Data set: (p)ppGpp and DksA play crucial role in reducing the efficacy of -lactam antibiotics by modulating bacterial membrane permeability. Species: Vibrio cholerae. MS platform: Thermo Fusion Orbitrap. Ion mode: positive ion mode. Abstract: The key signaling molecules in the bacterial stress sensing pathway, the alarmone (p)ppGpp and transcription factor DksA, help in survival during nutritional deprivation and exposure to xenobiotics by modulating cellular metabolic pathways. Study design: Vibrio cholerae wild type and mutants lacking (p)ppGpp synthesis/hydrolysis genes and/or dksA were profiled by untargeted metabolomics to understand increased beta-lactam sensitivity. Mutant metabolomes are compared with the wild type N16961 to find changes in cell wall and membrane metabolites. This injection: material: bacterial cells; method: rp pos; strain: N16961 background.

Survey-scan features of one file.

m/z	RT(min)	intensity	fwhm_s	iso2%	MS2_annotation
80.0496	0.40	5.4e4	83	-	C5H6N+
132.1497	0.52	5.5e5	7	-	Bis(3-aminopropyl)amine, C6H17N3 [M+H]+
119.0191	0.55	5.3e5	7	13
105.0035	0.55	4.7e5	7	-
72.0810	0.55	4.6e5	5	-
84.9599	0.55	4.3e5	7	-
89.1075	0.55	4.1e5	5	-
102.9704	0.55	3.2e5	5	-
86.9929	0.55	2.8e5	5	-
132.9983	0.55	2.6e5	5	-
148.9758	0.55	2.3e5	5	-
101.0085	0.55	1.9e5	5	-
116.9860	0.55	1.7e5	5	-
133.0347	0.55	1.7e5	5	-
147.0139	0.55	1.5e5	5	-
285.1912	0.55	1.3e5	5	-
130.9653	0.55	1.2e5	5	-
151.0088	0.55	8.4e4	5	-
107.0010	0.55	7.0e4	5	-
145.0347	0.55	6.2e4	5	-
134.9966	0.55	5.8e4	5	-
147.1129	0.57	1.6e5	7	-
239.1983	0.60	1.5e6	7	-
297.2400	0.60	3.0e5	9	-
467.1021	0.60	2.3e5	9	-
283.2244	0.60	1.6e5	9	-
155.0679	0.60	1.5e5	7	-
136.0734	0.60	1.3e5	7	-
393.0833	0.60	1.3e5	7	-
309.2037	0.60	1.1e5	9	-
161.0938	0.60	7.7e4	12	-
255.1567	0.60	7.5e4	9	-
141.0888	0.60	6.0e4	7	-
216.9228	0.63	1.5e6	7	-
255.1722	0.63	1.7e5	5	-
313.2140	0.63	8.3e4	7	-
80.9480	0.66	8.0e5	5	-
142.9481	0.66	2.0e5	9	-
156.0768	0.66	5.7e4	5	-
216.0632	0.69	3.3e5	5	-
399.1445	0.69	2.3e5	5	-	S-adenosyl-L-methionine, C15H22N6O5S [M+H]+
203.0526	0.69	2.0e5	7	-
283.0189	0.69	1.7e5	9	-
238.0451	0.69	1.6e5	7	-
147.0765	0.69	1.5e5	7	-
253.0084	0.69	1.1e5	5	-
173.0210	0.69	6.5e4	7	-
195.0029	0.69	5.7e4	5	-
148.0605	0.72	1.6e7	7	-	C5H9NO4 [M+H]+
130.0501	0.72	1.7e6	7	-
98.9843	0.72	6.2e5	7	-
102.0551	0.72	3.5e5	5	-	C4H8NO2+
247.0577	0.72	3.1e5	5	-
84.0445	0.72	2.8e5	5	-
166.0533	0.72	2.6e5	5	-	Methionine sulfoxide, C5H11NO3S [M+H]+
269.0397	0.72	1.4e5	7	-
104.0707	0.72	1.3e5	5	-	C4H10NO2+
90.0551	0.72	1.1e5	7	-
449.1163	0.72	1.0e5	5	-
369.1504	0.75	1.6e5	5	-
291.1299	0.75	8.6e4	7	-
391.1824	0.78	3.7e5	5	-	C15H27N4O8+
204.0867	0.78	2.0e5	9	-	C8H14NO5+
244.0792	0.78	1.3e5	9	-
333.1405	0.78	5.8e4	5	-
116.0707	0.81	1.4e6	7	-
324.0592	0.81	6.9e5	7	-
235.0925	0.81	6.0e5	7	-
427.0952	0.81	3.2e5	5	-
196.0948	0.81	2.3e5	5	-
608.0889	0.81	2.3e5	9	-
161.0921	0.81	1.9e5	5	-	C6H13N2O3+
222.0972	0.81	1.7e5	9	-
560.0790	0.81	1.5e5	11	-	C15H24N5O14P2+
325.1129	0.81	1.4e5	7	-
667.2292	0.81	8.9e4	7	-
360.1501	0.81	8.8e4	7	-
70.0653	0.81	7.1e4	7	-
487.1658	0.81	6.7e4	7	-
649.2186	0.81	6.1e4	7	-
829.2818	0.81	6.0e4	7	-
131.1180	0.84	4.0e5	7	-	N-acetylputrescine, C6H14N2O [M+H]+
365.1055	0.84	3.3e5	9	-
306.1296	0.84	1.1e5	7	-
134.0812	0.84	9.4e4	9	-
219.0975	0.84	8.9e4	5	-
527.1584	0.84	8.1e4	7	-
245.1132	0.84	6.5e4	7	-
620.1001	0.84	5.8e4	7	-
487.1784	0.90	6.2e4	11	-
157.0108	0.96	3.1e5	11	-
218.9812	0.96	7.0e4	11	-
189.0734	0.99	1.5e5	11	-
101.0034	1.05	4.6e5	11	6
157.0352	1.05	1.4e5	7	-	C4H13O2S2+
277.1031	1.05	1.2e5	18	-
219.0976	1.05	5.9e4	9	-
79.0214	1.08	2.7e6	9	4
231.6134	1.08	3.0e5	9	-
462.2195	1.08	1.5e5	9	-
136.0619	1.11	2.1e5	11	-	C5H6N5+
152.0568	1.14	1.5e6	9	-
244.0928	1.14	3.0e5	23	-
395.1423	1.14	2.3e5	7	-
325.0881	1.14	1.4e5	7	-
303.1061	1.14	1.2e5	7	-	C10H11N10O2+
118.0864	1.17	1.3e6	9	-
348.0705	1.17	8.0e5	21	1
72.0810	1.17	3.1e5	9	-
174.0387	1.17	2.4e5	9	-
349.0544	1.17	1.1e5	7	-
148.0969	1.17	7.6e4	9	-	C6H14NO3+
396.1127	1.17	6.1e4	5	-
113.0348	1.19	8.2e5	9	-
364.0653	1.19	2.9e5	7	-
245.0632	1.22	1.7e5	11	-
249.1082	1.22	1.5e5	7	-
231.0976	1.22	8.1e4	11	-
309.0945	1.28	5.6e4	16	-
123.0554	1.31	5.5e4	9	-
124.0394	1.34	6.5e6	11	-	C6H6NO2+
308.0912	1.40	5.1e5	16	-
150.0585	1.43	7.8e5	11	4	Methionine, C5H11NO2S [M+H]+
133.0319	1.43	1.1e5	11	-	C5H9O2S+
139.0503	1.43	9.4e4	18	-	C6H7N2O2+
171.0264	1.46	5.6e4	11	-
364.0653	1.49	1.8e5	12	-
149.0026	1.49	8.2e4	122	-
245.0632	1.52	6.0e4	9	-
137.0459	1.67	3.4e6	12	-
295.0664	1.67	5.2e5	12	-
273.0844	1.67	4.9e5	9	-	C10H9N8O2+
159.0278	1.67	3.1e5	16	-
148.9758	1.82	5.4e4	62	-
130.0500	1.84	8.5e4	12	-
248.0319	1.93	1.6e5	9	-	Pyridoxal 5'-phosphate, C8H10NO6P [M+H]+
245.1132	1.96	6.8e4	21	-
221.1537	2.08	4.4e5	220	-	C14H21O2+
206.0482	2.23	1.7e5	14	5	C7H12NO4S+
245.0770	2.44	6.5e5	14	1
267.0589	2.44	5.7e5	14	1
113.0348	2.44	5.5e5	14	3
489.1464	2.44	1.5e5	12	3
511.1284	2.44	1.4e5	12	-
329.0293	2.44	8.7e4	16	-
234.2428	2.58	6.5e4	160	-	C13H32NO2+
148.9758	2.58	5.9e4	90	-
102.9704	2.67	8.7e4	175	-
182.0814	2.76	9.2e5	11	1	Tyrosine, C9H11NO3 [M+H]+
165.0547	2.76	9.4e4	11	16
136.0758	2.76	5.4e4	12	-	C8H10NO+
372.1000	2.82	2.3e5	195	-
176.0376	2.82	9.2e4	14	5	C6H10NO3S+
132.1020	2.85	1.4e6	9	-
86.0966	2.85	3.0e5	9	-	C5H12N+
223.0637	2.85	2.4e5	191	-
297.0825	2.85	1.2e5	193	-
371.1015	2.94	1.2e6	221	-
89.0599	3.00	9.4e4	190	-	C4H9O2+
259.0925	3.00	8.9e4	14	-
132.1020	3.12	3.5e6	9	-
86.0966	3.12	5.3e5	11	-
307.0833	3.12	2.6e5	25	-
445.1203	3.38	8.6e5	422	-
284.0990	3.38	3.7e5	9	-	Guanosine, C10H13N5O5 [M+H]+
152.0568	3.38	3.6e5	9	-	C5H6N5O+
153.1275	3.41	5.0e5	328	-
138.1359	3.47	7.7e4	518	-
148.9758	3.47	5.7e4	9	-
240.2015	3.53	6.6e4	89	-
268.1042	3.62	5.7e6	7	1
314.0918	3.62	2.4e5	7	-	5'-Deoxy-5'-(methylsulfinyl)adenosine, C11H15N5O4S [M+H]+
269.1015	3.62	1.1e5	7	-
136.0618	3.62	9.6e4	9	-
290.0860	3.62	8.7e4	7	-
396.0804	3.68	7.1e4	9	-	C12H19N3O10P+
380.1122	3.71	3.0e5	7	-
129.0546	3.71	7.3e4	5	-	C6H9O3+
169.0472	3.74	1.8e5	7	-
239.1982	3.77	4.2e5	129	-
252.1092	3.79	3.4e5	7	-
194.1176	3.79	1.1e5	37	-	C11H16NO2+
526.6411	3.79	6.1e4	5	-
261.1445	3.82	1.5e5	5	-
567.1906	3.85	1.3e6	5	-
285.0962	3.85	3.3e5	7	-
835.2718	3.85	7.2e4	5	-
284.0991	3.88	2.1e7	7	1	C10H14N5O5+
137.0459	3.88	7.9e6	7	-
269.0882	3.88	7.8e6	7	1
552.1801	3.88	5.8e6	7	4
537.1693	3.88	5.7e6	7	4
152.0568	3.88	3.5e6	7	-
270.0855	3.88	1.2e5	7	-
430.1570	3.88	8.3e4	9	-
153.0537	3.88	6.1e4	7	-
559.1509	3.91	3.8e5	9	-
247.1290	3.94	4.9e5	7	-	Val-Glu, C10H18N2O5 [M+H]+
291.0700	3.94	4.6e5	12	-
307.0441	3.94	5.3e4	11	-
137.1327	4.00	6.5e5	525	-
261.1445	4.00	6.7e4	7	-
268.1041	4.03	3.8e5	7	-	2'-Deoxyguanosine, C10H13N5O4 [M+H]+
375.1147	4.03	2.9e5	7	-
880.1897	4.03	9.6e4	14	10
290.0860	4.03	7.2e4	5	-
666.2828	4.03	6.6e4	7	-
163.9767	4.15	1.7e5	287	-
282.1198	4.15	9.0e4	5	-
263.0697	4.18	4.0e5	7	-	C9H15N2O5S+
290.1711	4.21	8.9e4	9	-
356.1202	4.24	9.8e4	27	-	C13H18N5O7+
590.6704	4.27	5.4e4	9	-
285.0831	4.30	5.6e5	7	-
307.0650	4.30	2.3e5	7	-
153.0408	4.30	1.6e5	7	-
217.1547	4.30	1.4e5	5	-	C10H21N2O3+
244.1115	4.33	3.5e5	7	-	C10H18N3O2S+
404.6823	4.33	1.6e5	5	-
808.3571	4.33	1.5e5	5	-
597.6782	4.36	8.5e5	9	-
608.6693	4.36	2.3e5	9	-
619.6604	4.36	7.7e4	11	-
616.6517	4.36	6.6e4	9	-
298.1146	4.36	6.6e4	7	-
624.1338	4.36	5.7e4	9	-
276.1080	4.39	2.5e6	7	-	C11H18NO7+
573.1906	4.39	2.2e6	5	-
298.0899	4.39	1.3e6	9	-	C11H17NNaO7+
437.1767	4.39	1.1e5	5	-
314.0637	4.39	8.0e4	7	-
186.0761	4.39	7.8e4	5	-	C8H12NO4+
321.1657	4.39	6.9e4	7	-	C13H25N2O7+
360.0603	4.39	6.5e4	7	-
737.3200	4.41	9.1e4	7	-
259.0925	4.44	7.6e4	5	-	C10H15N2O6+
384.7344	4.50	1.7e5	5	-
166.0863	4.53	7.6e6	5	-	C9H12NO2+
120.0809	4.53	1.1e6	7	-	C8H10N+
298.1146	4.53	2.6e5	5	-
188.0682	4.53	9.0e4	5	-
501.1692	4.53	6.0e4	5	-
381.6382	4.56	6.7e4	7	-
808.3569	4.59	3.6e5	7	10
288.1918	4.59	2.4e5	7	-	C13H26N3O4+
404.6823	4.59	2.4e5	7	-
367.6407	4.59	9.7e4	9	-
525.1828	4.62	2.6e5	7	-
463.2399	4.62	1.4e5	7	-	C19H35N4O9+
362.1922	4.65	1.1e5	7	-
318.2024	4.65	7.9e4	7	-	C14H28N3O5+
648.2723	4.74	1.9e5	5	-
219.1339	4.74	1.3e5	5	-	C9H19N2O4+
409.2083	4.74	5.7e4	5	-
261.1445	4.80	2.8e5	9	-	C11H21N2O5+
233.1496	4.80	8.0e4	7	-
255.0588	4.86	3.1e5	20	-	C8H12N2NaO6+
233.0768	4.86	1.2e5	18	-	C8H13N2O6+
250.1034	4.86	6.5e4	20	-
215.0663	4.86	5.4e4	20	-
260.1605	4.89	1.6e5	7	-	C11H22N3O4+
302.1963	4.92	3.4e5	7	-
203.1391	4.92	7.5e4	7	-
209.0422	4.95	3.9e5	7	-
169.0496	4.95	2.6e5	7	-
229.1547	4.95	8.8e4	5	-
189.1234	4.98	8.2e4	7	-	C8H17N2O3+
247.1289	5.01	6.5e4	7	-
233.1497	5.03	3.5e5	7	-
318.1660	5.03	6.0e4	7	-	C13H24N3O6+
261.1445	5.06	1.1e5	9	-
332.1817	5.06	8.8e4	7	-
326.1097	5.09	3.2e6	7	-
348.0915	5.09	3.8e5	5	-
152.0567	5.09	1.3e5	5	-
360.2130	5.12	8.7e4	7	-	C16H30N3O6+
311.0988	5.18	7.6e5	7	-	C12H15N4O6+
719.3094	5.18	5.1e5	5	-
534.2771	5.18	3.1e5	7	-	C22H40N5O10+
137.0459	5.18	6.8e4	7	-
231.1703	5.21	2.1e5	5	-
229.1547	5.27	4.0e5	9	-
730.2427	5.27	3.8e5	5	8
365.6251	5.27	3.2e5	7	-
752.2253	5.27	7.0e4	5	-
487.2876	5.27	6.2e4	7	-
302.2075	5.33	1.7e5	7	-
445.2533	5.36	5.7e4	5	-
298.0970	5.45	5.4e6	7	5	5'-methylthioadenosine, C11H15N5O3S [M+H]+
320.0789	5.45	7.8e4	5	-
136.0618	5.45	7.2e4	9	-
299.0943	5.45	6.6e4	5	-
293.1910	5.48	7.2e4	5	-
549.0781	5.48	5.6e4	7	-
728.2269	5.51	2.6e5	9	-
231.1703	5.51	2.2e5	5	-	ValylIsoleucine, C11H22N2O3 [M+H]+
364.6172	5.51	1.3e5	7	-
296.1355	5.54	2.2e6	7	-
473.2537	5.54	1.8e5	5	-
205.0973	5.57	6.3e5	7	-	Tryptophan, C11H12N2O2 [M+H]+
188.0706	5.57	2.3e5	7	-
350.5090	5.60	1.2e5	5	-
525.2600	5.60	7.0e4	7	-
396.5441	5.69	6.3e4	9	-
174.0220	5.72	6.2e4	12	-
371.2169	5.84	6.3e5	7	-
556.3217	5.84	1.8e5	7	-
300.1918	5.87	9.3e4	9	-	C14H26N3O4+
343.7079	5.87	7.2e4	7	-
314.2075	5.87	5.4e4	9	-
231.1705	5.90	5.7e5	7	-	C11H23N2O3+
162.9914	5.93	5.5e4	20	-
448.5763	6.01	7.0e4	11	-
149.0026	6.04	1.5e5	298	-
185.0808	6.07	1.0e5	16	-	C9H13O4+
786.1642	6.07	1.0e5	7	-
207.0628	6.07	7.9e4	18	-	C9H12NaO4+
388.8358	6.07	5.5e4	9	-
316.2231	6.10	2.0e5	7	-	C15H30N3O4+
346.1973	6.10	1.5e5	7	-
125.0390	6.19	5.9e4	259	-
316.2232	6.28	1.1e5	7	-	C15H30N3O4+
245.1860	6.37	8.1e4	7	-
447.2093	6.37	7.1e4	5	-
450.2166	6.46	6.5e4	5	-
162.9914	6.46	5.5e4	28	-
457.1119	6.61	3.7e5	7	-	flavin mononucleotide, C17H21N4O9P [M+H]+
479.0938	6.61	7.1e4	7	-
334.1762	6.66	5.7e4	7	-
414.8971	6.69	1.4e5	7	-
332.2181	6.72	6.7e4	7	-
245.1861	6.75	9.4e5	9	-
541.2800	6.75	1.2e5	7	-
328.2231	6.78	6.7e4	7	-
392.2181	6.84	6.8e4	9	-
162.9914	6.90	5.9e4	12	-
346.1974	6.90	5.6e4	9	-
445.2444	6.93	6.5e4	5	-
359.2289	6.99	1.7e5	7	-	C16H31N4O5+
518.2821	6.99	6.4e4	7	-
245.1860	7.05	5.9e4	7	-
501.2526	7.11	5.7e4	5	-
377.1456	7.14	2.2e5	7	-	Riboflavin, C17H20N4O6 [M+H]+
428.7606	7.14	8.7e4	7	-
332.2180	7.17	1.2e5	9	-
360.2129	7.20	9.7e4	7	-	C16H30N3O6+
443.7660	7.23	6.0e5	7	-
374.2286	7.31	8.9e4	5	-
87.0806	7.40	1.2e5	156	-	C5H11O+
330.2388	7.43	1.3e5	7	-
239.0890	7.46	2.5e5	7	-
217.1071	7.46	1.5e5	7	-	C10H17O5+
714.8575	7.46	1.3e5	7	-
385.2411	7.46	6.3e4	5	-
513.6535	7.46	5.3e4	7	-
241.0682	7.55	1.6e5	7	-
236.1129	7.55	7.0e4	5	-
159.0652	7.55	5.7e4	9	-
342.2388	7.61	7.5e4	9	-	diprotin A, C17H31N3O4 [M+H]+
182.1903	7.67	8.9e4	7	-
662.9136	7.76	1.1e5	7	-
360.2130	7.76	8.5e4	7	-
442.2784	7.76	7.9e4	7	-
111.0806	7.82	1.8e5	16	-	C7H11O+
199.0941	7.85	1.9e5	11	-
344.2544	7.88	8.7e4	9	-
375.2616	7.91	1.2e5	5	-
175.0358	7.91	5.9e4	18	-	C6H11N2S2+
347.2041	8.05	7.4e4	11	-
487.2189	8.08	9.5e5	7	4	C24H31N4O7+
321.1309	8.11	3.6e5	9	-
299.1490	8.11	8.2e4	11	-	C15H23O6+
218.2116	8.14	1.4e6	7	-
167.1042	8.14	9.1e4	7	-
521.8291	8.17	1.2e5	7	-
142.1227	8.20	7.5e4	20	-	C8H16NO+
241.2037	8.20	5.6e4	11	-
262.2377	8.23	2.1e5	7	-	C14H32NO3+
185.1149	8.26	1.1e6	7	-
163.1330	8.26	5.2e5	7	-
304.2482	8.26	1.3e5	18	-	C16H34NO4+
107.0704	8.26	9.2e4	9	-
223.1304	8.29	9.2e4	11	-
211.0941	8.35	1.4e5	7	-
134.9966	8.35	1.4e5	291	-
103.0755	8.38	9.2e4	101	-
197.0784	8.44	1.2e5	9	-
217.0471	8.44	9.9e4	7	-
306.2639	8.44	8.8e4	14	-
163.0390	8.44	5.6e4	7	-
163.0754	8.47	8.6e4	12	-
185.0573	8.50	5.4e4	7	-
116.9861	8.59	3.5e5	250	-
83.0857	8.59	6.3e4	51	-
139.0754	8.68	5.4e4	21	-
213.1098	8.71	9.6e6	7	1
191.1279	8.71	4.0e6	7	1	C9H19O4+
73.0286	8.71	7.9e5	7	-
208.1544	8.71	7.4e5	7	-	C9H22NO4+
139.1118	8.71	3.8e5	583	-	Isophorone, C9H14O [M+H]+
